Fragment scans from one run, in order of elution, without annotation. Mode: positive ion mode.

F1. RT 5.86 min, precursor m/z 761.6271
# ++++ > 60 %
703.5727
# +++ 25–60 %
184.0727
# + ≤ 5 %
185.0764	685.5650

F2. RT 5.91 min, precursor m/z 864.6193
# ++++ > 60 %
806.5679
# +++ 25–60 %
864.6138
# ++ 5–25 %
184.0728

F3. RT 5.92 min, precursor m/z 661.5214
# ++++ > 60 %
520.5082	661.5266
# +++ 25–60 %
502.4961
# ++ 5–25 %
264.2693	600.4717	643.5209
# + ≤ 5 %
184.0770	256.2625	280.2707	429.3751	502.5204	643.5484	644.3901	644.4564

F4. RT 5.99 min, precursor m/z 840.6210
# ++++ > 60 %
782.5687
# ++ 5–25 %
184.0733
# + ≤ 5 %
657.4827	781.4767

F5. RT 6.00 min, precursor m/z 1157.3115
# ++++ > 60 %
1157.3119
# ++ 5–25 %
766.5361	804.5490
# + ≤ 5 %
707.4559	726.5507	727.5814	728.5220	739.5746	754.5382	756.5447	767.5357	778.5316	802.5314	806.5465

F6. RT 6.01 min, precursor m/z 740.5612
# ++++ > 60 %
740.5533
# +++ 25–60 %
599.5025
# ++ 5–25 %
184.0729	681.5004
# + ≤ 5 %
557.5092

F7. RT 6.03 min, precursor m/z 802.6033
# ++++ > 60 %
619.4678	743.4591	744.5518
# ++ 5–25 %
184.0729	219.1738	220.1764	597.4797
# + ≤ 5 %
785.5301

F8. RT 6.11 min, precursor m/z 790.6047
# ++++ > 60 %
732.5511
# +++ 25–60 %
184.0726
# + ≤ 5 %
649.5174	758.5716

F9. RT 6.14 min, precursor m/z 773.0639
# ++++ > 60 %
717.5895	739.5735
# +++ 25–60 %
184.0733	645.4812	680.4943	773.0637
# ++ 5–25 %
185.0762	550.3337	556.5133	769.4740
# + ≤ 5 %
681.5058	718.5782	740.5647	740.5844

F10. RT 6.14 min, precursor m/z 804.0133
# ++++ > 60 %
782.5695	783.5717
# +++ 25–60 %
184.0736	784.5731
# ++ 5–25 %
185.0752	621.4781	621.4995	745.4803	758.5554	758.5803
# + ≤ 5 %
497.3675	599.4941	717.5797	745.5439

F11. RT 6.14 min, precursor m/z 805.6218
# ++++ > 60 %
622.4879	746.4803
# +++ 25–60 %
184.0725	718.5957
# ++ 5–25 %
146.9816	600.5065	621.4829	645.4861	745.4777	769.4735	782.5695
# + ≤ 5 %
717.5817

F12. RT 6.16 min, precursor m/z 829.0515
# ++++ > 60 %
645.4850	769.4757
# +++ 25–60 %
807.5638
# ++ 5–25 %
184.0717	623.4984	646.4765	646.4996	770.4645	770.5636	806.5654	808.5733	829.0465
# + ≤ 5 %
782.5457	806.5298

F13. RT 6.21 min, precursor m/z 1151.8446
# ++++ > 60 %
758.5690	759.5753	760.5798	783.5729	1151.8531
# +++ 25–60 %
184.0729	717.5955	739.5770	761.5709	782.5739	784.5746
# ++ 5–25 %
740.5842	785.5901	786.5599

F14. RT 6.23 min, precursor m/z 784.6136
# ++++ > 60 %
184.0731
# +++ 25–60 %
185.0763
# ++ 5–25 %
124.9999	186.0779	782.0722
# + ≤ 5 %
86.0982

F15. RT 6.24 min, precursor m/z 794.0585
# ++++ > 60 %
184.0725	783.5717
# +++ 25–60 %
782.5665	794.0507
# ++ 5–25 %
185.0764	622.4861	745.4728	758.5699	759.5684	760.5815	762.5913	780.5516	781.5527	782.5976

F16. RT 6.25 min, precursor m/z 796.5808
# ++++ > 60 %
796.5745
# ++ 5–25 %
184.0727	737.4495
# + ≤ 5 %
162.9559	575.5015	579.5387	580.5329	613.4532	793.9773

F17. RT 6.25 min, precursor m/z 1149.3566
# ++++ > 60 %
758.5675
# +++ 25–60 %
780.5473	782.5654
# ++ 5–25 %
184.0719	759.5704	760.5812	781.5531
# + ≤ 5 %
597.4826	721.4830	722.4733

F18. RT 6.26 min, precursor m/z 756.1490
# ++++ > 60 %
184.0732
# ++ 5–25 %
735.5880
# + ≤ 5 %
125.0029	185.0769	186.0737	615.5356	754.1166

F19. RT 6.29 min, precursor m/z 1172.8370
# ++++ > 60 %
1172.8363
# +++ 25–60 %
758.5704	780.5516	781.5510	782.5717	804.5516
# ++ 5–25 %
184.0723	597.4819	759.5673	783.5754	805.5560	806.5629	828.5524	830.5712

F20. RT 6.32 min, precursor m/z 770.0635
# ++++ > 60 %
758.5698	759.5704
# +++ 25–60 %
184.0735	770.0593
# ++ 5–25 %
580.5366	597.4861	598.4913	721.4793	722.4837
# + ≤ 5 %
146.9818	502.3259	575.5010	576.4995	579.5326

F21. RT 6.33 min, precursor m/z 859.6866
# ++++ > 60 %
758.5685
# +++ 25–60 %
184.0734
# + ≤ 5 %
185.0768	759.5731	760.5733

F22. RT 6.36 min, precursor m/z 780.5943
# ++++ > 60 %
597.4843	721.4762
# +++ 25–60 %
184.0732	758.5679	759.5701
# ++ 5–25 %
146.9814	575.5023

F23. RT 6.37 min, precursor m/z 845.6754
# ++++ > 60 %
758.5690
# ++ 5–25 %
184.0732	787.5954	845.6722
# + ≤ 5 %
786.5958

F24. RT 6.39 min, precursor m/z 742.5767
# ++++ > 60 %
601.5167
# +++ 25–60 %
184.0732
# + ≤ 5 %
219.1746	306.2758	313.2738	575.5141	599.5036	600.5103	683.4850

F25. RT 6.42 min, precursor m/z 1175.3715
# ++++ > 60 %
784.5837
# +++ 25–60 %
758.5717	780.5567	785.5840	806.5643	807.5702	808.5815
# ++ 5–25 %
184.0726	746.5667	759.5770	781.5510	781.5780	782.5612	786.5941

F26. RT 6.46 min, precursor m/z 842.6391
# ++++ > 60 %
784.5841
# ++ 5–25 %
184.0731	842.6286
# + ≤ 5 %
659.4961	783.4894

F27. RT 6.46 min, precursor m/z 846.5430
# ++++ > 60 %
759.5705
# +++ 25–60 %
184.0731	787.4678
# ++ 5–25 %
663.5267	758.5690	788.5997
# + ≤ 5 %
787.5828

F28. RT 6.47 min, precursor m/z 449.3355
# ++++ > 60 %
449.3381
# +++ 25–60 %
59.0630
# + ≤ 5 %
59.0844	84.0788	102.1285	350.3495	350.3569	432.3851	432.4056

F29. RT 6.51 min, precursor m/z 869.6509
# ++++ > 60 %
811.6014
# +++ 25–60 %
782.5677	869.6622
# ++ 5–25 %
184.0731	810.5967
# + ≤ 5 %
185.0766	686.5184	768.5837	784.5645	786.5916	796.5844	798.5999

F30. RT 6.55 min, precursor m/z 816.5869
# ++++ > 60 %
816.5909
# +++ 25–60 %
758.5696
# ++ 5–25 %
184.0733
# + ≤ 5 %
550.3281	757.5044

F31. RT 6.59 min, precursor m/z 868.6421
# ++++ > 60 %
810.5985
# +++ 25–60 %
868.6490
# ++ 5–25 %
184.0733
# + ≤ 5 %
785.5890	809.5891

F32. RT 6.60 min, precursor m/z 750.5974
# ++++ > 60 %
609.5242
# ++ 5–25 %
184.0737
# + ≤ 5 %
354.2796	361.2741	364.2613	386.2773	387.2885

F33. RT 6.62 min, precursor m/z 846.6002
# ++++ > 60 %
846.5952
# ++ 5–25 %
184.0733	759.5741
# + ≤ 5 %
663.5220	758.5658	773.5926	787.4653	787.5061	788.6054	843.8860

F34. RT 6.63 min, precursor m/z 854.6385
# ++++ > 60 %
796.5842
# +++ 25–60 %
854.6315
# ++ 5–25 %
184.0732
# + ≤ 5 %
756.5558	767.5727	772.5209	794.5663	795.4913

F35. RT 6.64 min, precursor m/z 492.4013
# ++++ > 60 %
102.1289	492.4017
# +++ 25–60 %
307.1074	363.1688	475.3011
# ++ 5–25 %
101.1167	251.0466	419.2359
# + ≤ 5 %
60.0851	149.0231	193.0583	391.2965	475.1853	475.2742

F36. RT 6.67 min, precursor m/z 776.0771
# ++++ > 60 %
184.0746	761.5939
# +++ 25–60 %
635.5399	760.5873	762.5958	768.5939	769.5965	773.5826	776.0739
# ++ 5–25 %
185.0760	186.0789	756.5492	772.5576	772.5878

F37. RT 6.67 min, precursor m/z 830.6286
# ++++ > 60 %
772.5848
# ++ 5–25 %
184.0742	647.5007	771.4935
# + ≤ 5 %
466.3507	647.5452	812.6697

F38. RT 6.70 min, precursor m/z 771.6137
# ++++ > 60 %
760.5840
# +++ 25–60 %
184.0731
# ++ 5–25 %
599.5009	723.4913	761.5892
# + ≤ 5 %
146.9808	185.0761	186.0778	478.3313	504.3429	577.5170	762.5962	763.5988

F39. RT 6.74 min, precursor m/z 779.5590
# ++++ > 60 %
779.5570
# ++ 5–25 %
478.3291	504.3457	607.5654	651.4355	760.5821
# + ≤ 5 %
184.0723	523.3035	577.5222	610.5327	638.4325	638.5365	638.5557	666.2889

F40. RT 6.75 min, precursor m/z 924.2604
# ++++ > 60 %
924.2698
# ++ 5–25 %
341.0223	355.0720	371.1026	429.0870	445.1153	782.5673	836.6215	889.2283
# + ≤ 5 %
281.0526	834.6019	836.5635	836.5974	837.6017

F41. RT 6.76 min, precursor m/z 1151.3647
# ++++ > 60 %
760.5841	782.5654	1151.3597
# ++ 5–25 %
184.0748	723.4904	761.5887	783.5735
# + ≤ 5 %
146.9812	577.5234	599.5109	761.5634	845.6773

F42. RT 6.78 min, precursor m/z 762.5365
# ++++ > 60 %
184.0732
# +++ 25–60 %
185.0762
# ++ 5–25 %
186.0777	760.1564
# + ≤ 5 %
124.9997	385.2747

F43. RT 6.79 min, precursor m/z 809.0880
# ++++ > 60 %
184.0725	760.5829
# +++ 25–60 %
625.5133	749.5102	761.5842	782.5611	783.5704	809.0798
# ++ 5–25 %
603.5327	750.5148	787.6049	788.6089	797.5045	798.5126

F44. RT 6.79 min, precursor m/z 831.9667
# ++++ > 60 %
810.5998	811.6052
# +++ 25–60 %
184.0735	812.6042
# ++ 5–25 %
649.5083	773.5115
# + ≤ 5 %
185.0759	648.5534	649.5393	744.5911	772.5540	773.5864	786.6027	808.5954

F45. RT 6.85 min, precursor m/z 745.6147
# ++++ > 60 %
745.6122
# +++ 25–60 %
184.0726	604.5356
# + ≤ 5 %
125.0024	185.0749	603.5189	603.5375	727.6235

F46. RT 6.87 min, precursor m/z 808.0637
# ++++ > 60 %
786.5938	787.6010
# +++ 25–60 %
184.0737	788.6032
# ++ 5–25 %
185.0775	625.5145	749.5066
# + ≤ 5 %
808.0662

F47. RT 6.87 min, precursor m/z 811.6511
# ++++ > 60 %
184.0726
# +++ 25–60 %
185.0751
# ++ 5–25 %
125.0001	809.0148
# + ≤ 5 %
86.0979	184.9620	524.3698	525.3716

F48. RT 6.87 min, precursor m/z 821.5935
# ++++ > 60 %
184.0737	810.5947
# ++ 5–25 %
185.0773	649.5151	773.5079	787.5970	808.5742	811.6060	813.6146
# + ≤ 5 %
650.5229	680.5659	786.6235	788.5993	809.5994

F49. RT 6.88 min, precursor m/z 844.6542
# ++++ > 60 %
786.5999
# ++ 5–25 %
184.0726	844.6541

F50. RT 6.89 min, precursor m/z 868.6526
# ++++ > 60 %
810.5980
# +++ 25–60 %
868.6486
# ++ 5–25 %
184.0730
# + ≤ 5 %
807.9988	808.5817

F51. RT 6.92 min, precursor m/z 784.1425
# ++++ > 60 %
184.0726
# ++ 5–25 %
185.0767	782.5649
# + ≤ 5 %
759.5646	780.5533	781.5731

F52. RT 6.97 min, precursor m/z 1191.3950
# ++++ > 60 %
786.5997	808.5769	1191.3845
# +++ 25–60 %
787.6021	809.5851	810.5956
# ++ 5–25 %
184.0726	788.6077
# + ≤ 5 %
502.3237	625.5230	626.5317	749.5138	750.5086	811.6022

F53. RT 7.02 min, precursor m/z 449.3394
# ++++ > 60 %
59.0629	449.3378
# ++ 5–25 %
350.3415
# + ≤ 5 %
366.2289

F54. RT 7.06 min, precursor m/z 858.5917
# ++++ > 60 %
858.5972
# ++ 5–25 %
675.5279	799.5237
# + ≤ 5 %
184.0722	653.5505	800.6154

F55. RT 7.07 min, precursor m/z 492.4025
# ++++ > 60 %
102.1286	492.3990
# +++ 25–60 %
475.2954
# ++ 5–25 %
100.1152	251.0444	307.1102	363.1687	419.2401
# + ≤ 5 %
60.0832	149.0247	391.2776	419.2209	457.1705	475.3265

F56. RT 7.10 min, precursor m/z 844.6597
# ++++ > 60 %
786.5977
# ++ 5–25 %
184.0728
# + ≤ 5 %
785.5417

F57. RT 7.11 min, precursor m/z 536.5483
# ++++ > 60 %
264.2687	265.2720
# +++ 25–60 %
266.2753	518.5223
# ++ 5–25 %
252.2686	253.2716	282.2801	283.2808	284.2876	506.5211
# + ≤ 5 %
254.2747	272.2865	534.8237

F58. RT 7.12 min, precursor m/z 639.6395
# ++++ > 60 %
639.6398
# +++ 25–60 %
88.1135
# ++ 5–25 %
264.2690	534.5229	552.5342
# + ≤ 5 %
252.2697	282.2802	510.2741	516.5098	566.3572	622.4071	637.5924	637.6165

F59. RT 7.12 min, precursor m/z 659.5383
# ++++ > 60 %
659.5397
# +++ 25–60 %
337.2743	338.2798
# ++ 5–25 %
269.2227	311.2566	340.2873	574.5162	577.5311	624.5150	642.5043	642.5289
# + ≤ 5 %
312.2573	361.2666	362.2892

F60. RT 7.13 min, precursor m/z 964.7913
# ++++ > 60 %
574.5162
# +++ 25–60 %
964.7935
# ++ 5–25 %
413.2660

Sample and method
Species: Rattus norvegicus
Sex: Male
Method: RP LC-QTOF
Strain: low capacity runner (LCR)
Material: plasma
Time: 14 week of age
Treatment: untrained control
Data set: Metabolomics Workbench ST000759 - GNPS - Age and exercise effect on metabolomics in rats
